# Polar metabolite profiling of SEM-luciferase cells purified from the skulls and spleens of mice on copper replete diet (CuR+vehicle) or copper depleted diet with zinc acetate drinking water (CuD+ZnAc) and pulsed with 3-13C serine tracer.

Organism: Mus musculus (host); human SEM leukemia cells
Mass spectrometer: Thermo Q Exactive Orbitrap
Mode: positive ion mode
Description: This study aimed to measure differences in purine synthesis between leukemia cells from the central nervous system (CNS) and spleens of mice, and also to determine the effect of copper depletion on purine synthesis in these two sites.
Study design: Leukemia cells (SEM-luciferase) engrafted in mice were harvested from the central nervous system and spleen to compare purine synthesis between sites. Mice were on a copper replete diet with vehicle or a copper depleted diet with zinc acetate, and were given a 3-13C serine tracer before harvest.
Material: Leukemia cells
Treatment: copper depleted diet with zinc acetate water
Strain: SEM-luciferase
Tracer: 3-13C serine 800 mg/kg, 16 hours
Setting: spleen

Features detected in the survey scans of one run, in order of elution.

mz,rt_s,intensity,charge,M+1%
222.146,701,6.6e4,-,-
430.267,701,6.6e4,-,-
236.160,701,6.3e4,-,-
389.013,702,2.2e5,-,-
325.029,702,1.7e5,-,-
269.021,702,1.2e5,-,-
335.047,702,1.0e5,-,-
305.039,702,8.2e4,-,-
284.187,702,8.0e4,-,-
136.075,702,7.5e4,-,-
350.289,702,7.4e4,-,-
256.148,702,6.9e4,-,-
382.323,702,6.9e4,-,-
421.313,702,6.9e4,-,-
124.075,702,6.6e4,-,-
416.326,702,6.5e4,-,-
164.127,702,6.5e4,-,-
185.164,702,6.4e4,-,-
465.984,703,4.1e5,-,-
621.536,703,2.3e5,-,-
152.056,703,2.1e5,-,-
356.066,703,8.0e4,-,-
356.263,703,6.1e4,-,-
384.058,704,5.7e5,1,15
399.372,706,7.9e4,-,-
426.966,706,7.8e4,-,-
163.075,706,7.7e4,-,-
299.150,707,7.7e4,-,-
710.045,708,6.1e5,-,-
282.123,708,7.2e4,-,-
487.966,708,6.0e4,-,-
709.758,709,5.1e5,-,-
406.076,709,3.9e5,1,18
621.661,709,1.6e5,-,-
397.376,709,8.3e4,-,-
710.188,710,4.8e5,-,-
993.483,710,1.6e5,-,-
364.048,710,1.1e5,-,-
309.997,710,9.2e4,-,-
512.382,710,8.5e4,-,-
